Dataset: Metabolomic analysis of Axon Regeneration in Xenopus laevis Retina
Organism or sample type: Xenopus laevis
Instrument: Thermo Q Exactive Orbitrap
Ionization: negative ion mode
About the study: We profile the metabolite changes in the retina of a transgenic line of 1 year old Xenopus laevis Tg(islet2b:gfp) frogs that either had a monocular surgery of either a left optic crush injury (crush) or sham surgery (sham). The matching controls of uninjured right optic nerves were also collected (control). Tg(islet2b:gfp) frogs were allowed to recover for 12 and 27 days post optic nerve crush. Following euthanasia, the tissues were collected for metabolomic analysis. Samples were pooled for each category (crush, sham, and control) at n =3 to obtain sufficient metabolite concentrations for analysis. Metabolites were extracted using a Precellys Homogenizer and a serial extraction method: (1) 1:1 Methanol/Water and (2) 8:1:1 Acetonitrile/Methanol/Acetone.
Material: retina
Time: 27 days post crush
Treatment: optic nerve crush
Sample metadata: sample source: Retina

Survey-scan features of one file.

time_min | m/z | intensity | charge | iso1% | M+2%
13.52 | 92.927 | 1.8e4 | - | - | -
13.52 | 93.007 | 1.7e4 | - | - | -
13.52 | 107.993 | 1.3e4 | - | - | -
13.52 | 94.924 | 1.0e4 | - | - | -
13.57 | 132.867 | 8.7e4 | - | - | -
13.57 | 162.838 | 3.1e4 | - | - | -
13.57 | 198.808 | 2.9e4 | - | - | -
13.57 | 188.897 | 2.6e4 | - | - | -
13.57 | 136.862 | 2.6e4 | - | - | -
13.57 | 186.103 | 2.4e4 | - | - | -
13.57 | 212.979 | 1.9e4 | - | - | -
13.57 | 190.894 | 1.9e4 | - | - | -
13.57 | 135.894 | 1.3e4 | - | - | -
13.57 | 105.959 | 1.2e4 | - | - | -
13.67 | 162.838 | 5.8e4 | - | - | -
13.67 | 123.901 | 3.4e4 | - | - | -
13.67 | 180.972 | 2.2e4 | - | - | -
13.69 | 132.867 | 1.2e5 | - | - | -
13.69 | 128.959 | 3.0e4 | - | - | -
13.69 | 127.000 | 1.6e4 | - | - | -
13.71 | 84.950 | 8.4e4 | - | - | -
13.71 | 160.841 | 8.3e4 | - | - | -
13.71 | 193.815 | 7.0e4 | - | - | -
13.71 | 219.855 | 6.9e4 | 1 | 2 | 101
13.71 | 218.093 | 6.8e4 | - | - | -
13.71 | 123.901 | 5.8e4 | - | - | -
13.71 | 205.839 | 5.1e4 | - | - | -
13.71 | 92.006 | 5.0e4 | - | - | -
13.71 | 207.836 | 4.9e4 | - | - | -
13.71 | 259.816 | 4.5e4 | - | - | -
13.71 | 92.927 | 3.6e4 | - | - | -
13.71 | 258.047 | 3.5e4 | - | - | -
13.71 | 159.844 | 3.5e4 | - | - | -
13.71 | 161.841 | 3.2e4 | - | - | -
13.71 | 119.034 | 3.0e4 | 1 | 6 | -
13.71 | 102.956 | 2.8e4 | - | - | -
13.71 | 223.849 | 2.4e4 | - | - | -
13.71 | 94.989 | 2.1e4 | - | - | -
13.71 | 94.924 | 2.0e4 | - | - | -
13.71 | 441.681 | 1.7e4 | - | - | -
13.71 | 439.684 | 1.7e4 | - | - | -
13.71 | 209.833 | 1.6e4 | - | - | -
13.71 | 107.993 | 1.6e4 | - | - | -
13.71 | 203.799 | 1.3e4 | - | - | -
13.71 | 163.838 | 1.1e4 | - | - | -
13.71 | 116.003 | 1.0e4 | - | - | -
13.71 | 170.944 | 1.0e4 | - | - | -
13.71 | 262.976 | 9.9e3 | - | - | -
13.71 | 437.688 | 9.7e3 | - | - | -
13.71 | 155.873 | 9.7e3 | - | - | -
13.71 | 166.834 | 7.9e3 | - | - | -
13.71 | 96.986 | 7.8e3 | - | - | -
13.71 | 253.827 | 7.5e3 | - | - | -
13.71 | 258.819 | 7.4e3 | - | - | -
13.73 | 134.865 | 7.5e4 | - | - | -
13.73 | 136.862 | 5.5e4 | - | - | -
13.73 | 180.972 | 4.7e4 | - | - | -
13.73 | 125.899 | 2.6e4 | - | - | -
13.73 | 248.961 | 2.6e4 | - | - | -
13.73 | 162.842 | 2.5e4 | 1 | 10 | 102
13.73 | 136.861 | 2.0e4 | - | - | -
13.73 | 119.946 | 1.9e4 | - | - | -
13.73 | 140.912 | 1.9e4 | - | - | -
13.73 | 125.898 | 1.8e4 | - | - | -
13.73 | 135.970 | 1.8e4 | - | - | -
13.73 | 421.227 | 1.7e4 | - | - | -
13.73 | 129.975 | 1.5e4 | - | - | -
13.73 | 286.081 | 1.5e4 | - | - | -
13.73 | 214.135 | 1.5e4 | - | - | -
13.73 | 194.988 | 1.3e4 | - | - | -
13.73 | 190.894 | 1.0e4 | - | - | -
13.73 | 167.931 | 9.8e3 | - | - | -
13.73 | 316.948 | 8.9e3 | - | - | -
13.73 | 146.965 | 8.8e3 | - | - | -
13.73 | 138.859 | 8.8e3 | - | - | -
13.73 | 177.844 | 8.6e3 | - | - | -
13.73 | 179.841 | 8.3e3 | - | - | -
13.73 | 330.964 | 7.8e3 | - | - | -
13.73 | 166.836 | 7.6e3 | - | - | -
13.73 | 127.896 | 7.5e3 | - | - | -
13.73 | 113.988 | 7.5e3 | - | - | -
13.78 | 132.867 | 1.1e5 | - | - | -
13.78 | 193.815 | 4.2e4 | - | - | -
13.85 | 257.819 | 5.3e4 | - | - | -
13.85 | 255.822 | 5.3e4 | - | - | -
13.85 | 180.972 | 2.1e4 | - | - | -
13.85 | 144.922 | 2.1e4 | - | - | -
13.85 | 259.816 | 1.9e4 | - | - | -
13.85 | 248.961 | 1.3e4 | - | - | -
13.85 | 127.000 | 1.3e4 | - | - | -
13.85 | 164.835 | 1.1e4 | - | - | -
13.85 | 91.003 | 9.0e3 | - | - | -
13.87 | 105.959 | 1.1e4 | - | - | -
13.88 | 84.950 | 6.0e4 | - | - | -
13.88 | 186.103 | 3.5e4 | - | - | -
13.88 | 182.988 | 7.6e3 | - | - | -
13.92 | 144.922 | 8.5e4 | - | - | -
13.92 | 156.056 | 1.0e4 | - | - | -
13.92 | 294.982 | 9.4e3 | - | - | -
13.94 | 123.901 | 1.0e5 | - | - | -
13.94 | 219.855 | 1.0e5 | - | - | -
13.94 | 134.865 | 1.0e5 | - | - | -
13.94 | 160.841 | 8.7e4 | - | - | -
13.94 | 173.084 | 8.6e4 | 1 | 12 | -
13.94 | 221.852 | 8.4e4 | - | - | -
13.94 | 391.189 | 8.3e4 | 1 | 24 | -
13.94 | 92.006 | 8.2e4 | - | - | -
13.94 | 250.112 | 7.7e4 | 1 | 15 | 33
13.94 | 236.096 | 7.4e4 | 1 | 6 | 24
13.94 | 162.838 | 7.3e4 | - | - | -
13.94 | 115.920 | 7.2e4 | - | - | -
13.94 | 135.894 | 7.1e4 | - | - | -
13.94 | 116.927 | 7.1e4 | - | - | -
13.94 | 136.862 | 6.7e4 | - | - | -
13.94 | 158.990 | 6.5e4 | 1 | 4 | -
13.94 | 231.071 | 6.3e4 | 1 | 10 | -
13.94 | 207.836 | 6.3e4 | - | - | -
13.94 | 222.080 | 6.3e4 | 1 | 17 | 35
13.94 | 205.839 | 5.9e4 | - | - | -
13.94 | 255.822 | 5.7e4 | - | - | -
13.94 | 421.227 | 5.6e4 | 1 | 22 | -
13.94 | 307.990 | 5.5e4 | 1 | 9 | 25
13.94 | 212.979 | 5.3e4 | - | - | -
13.94 | 257.819 | 5.3e4 | - | - | -
13.94 | 148.007 | 5.1e4 | - | - | -
13.94 | 188.897 | 5.0e4 | - | - | -
13.94 | 345.184 | 5.0e4 | 1 | 21 | -
13.94 | 125.899 | 4.5e4 | 1 | 14 | 30
13.94 | 128.959 | 4.4e4 | - | - | -
13.94 | 180.973 | 4.4e4 | - | - | -
13.94 | 169.863 | 4.2e4 | - | - | -
13.94 | 119.034 | 4.2e4 | - | - | -
13.94 | 135.970 | 3.9e4 | - | - | -
13.94 | 166.915 | 3.8e4 | - | - | -
13.94 | 232.109 | 3.8e4 | - | - | -
13.94 | 228.994 | 3.7e4 | - | - | -
13.94 | 244.985 | 3.6e4 | 1 | 7 | -
13.94 | 162.982 | 3.4e4 | - | - | -
13.94 | 248.961 | 3.2e4 | - | - | -
13.94 | 206.012 | 3.2e4 | - | - | -
13.94 | 298.097 | 3.2e4 | 1 | 19 | 30
13.94 | 182.022 | 3.2e4 | - | - | -
13.94 | 260.141 | 3.0e4 | 1 | 19 | -
13.94 | 155.865 | 3.0e4 | - | - | -
13.94 | 179.892 | 2.9e4 | - | - | -
13.94 | 105.959 | 2.9e4 | - | - | -
13.94 | 190.894 | 2.8e4 | - | - | -
13.94 | 209.061 | 2.8e4 | - | - | -
13.94 | 246.125 | 2.8e4 | - | - | -
13.94 | 116.003 | 2.8e4 | - | - | -
13.94 | 92.927 | 2.7e4 | - | - | -
13.94 | 240.005 | 2.5e4 | - | - | -
13.94 | 270.066 | 2.5e4 | - | - | -
13.94 | 223.849 | 2.5e4 | - | - | -
13.94 | 293.090 | 2.4e4 | - | - | -
13.94 | 155.873 | 2.4e4 | - | - | -
13.94 | 145.923 | 2.4e4 | - | - | -
13.94 | 125.898 | 2.4e4 | - | - | -
13.94 | 162.902 | 2.3e4 | - | - | -
13.94 | 118.000 | 2.3e4 | - | - | -
13.94 | 209.833 | 2.3e4 | - | - | -
13.94 | 140.912 | 2.2e4 | - | - | -
13.94 | 423.208 | 2.2e4 | 1 | 22 | 27
13.94 | 280.070 | 2.2e4 | - | - | -
13.94 | 127.000 | 2.2e4 | - | - | -
13.94 | 153.991 | 2.2e4 | - | - | -
13.94 | 164.835 | 2.2e4 | - | - | -
13.94 | 194.988 | 2.1e4 | - | - | -
13.94 | 110.999 | 2.1e4 | - | - | -
13.94 | 171.860 | 2.1e4 | - | - | -
13.94 | 107.993 | 2.1e4 | - | - | -
13.94 | 189.921 | 2.1e4 | - | - | -
13.94 | 137.891 | 2.0e4 | - | - | -
13.94 | 119.946 | 2.0e4 | - | - | -
13.94 | 94.989 | 1.9e4 | - | - | -
13.94 | 102.956 | 1.9e4 | - | - | -
13.94 | 129.975 | 1.9e4 | - | - | -
13.94 | 262.976 | 1.9e4 | - | - | -
13.94 | 386.075 | 1.9e4 | 1 | 20 | -
13.94 | 182.988 | 1.8e4 | - | - | -
13.94 | 118.004 | 1.8e4 | - | - | -
13.94 | 259.817 | 1.8e4 | - | - | -
13.94 | 158.938 | 1.7e4 | - | - | -
13.94 | 298.943 | 1.6e4 | - | - | -
13.94 | 325.184 | 1.6e4 | - | - | -
13.94 | 211.973 | 1.6e4 | - | - | -
13.94 | 177.844 | 1.6e4 | - | - | -
13.94 | 265.148 | 1.6e4 | 1 | 23 | -
13.94 | 197.038 | 1.5e4 | - | - | -
13.94 | 278.073 | 1.5e4 | - | - | -
13.94 | 409.192 | 1.5e4 | - | - | -
13.94 | 284.081 | 1.5e4 | - | - | -
13.94 | 142.909 | 1.5e4 | - | - | -
13.94 | 94.924 | 1.5e4 | - | - | -
13.94 | 68.994 | 1.4e4 | - | - | -
13.94 | 126.935 | 1.4e4 | - | - | -
13.94 | 328.128 | 1.4e4 | - | - | -
13.94 | 150.889 | 1.4e4 | - | - | -
13.94 | 318.019 | 1.4e4 | - | - | -
13.94 | 248.973 | 1.4e4 | - | - | -
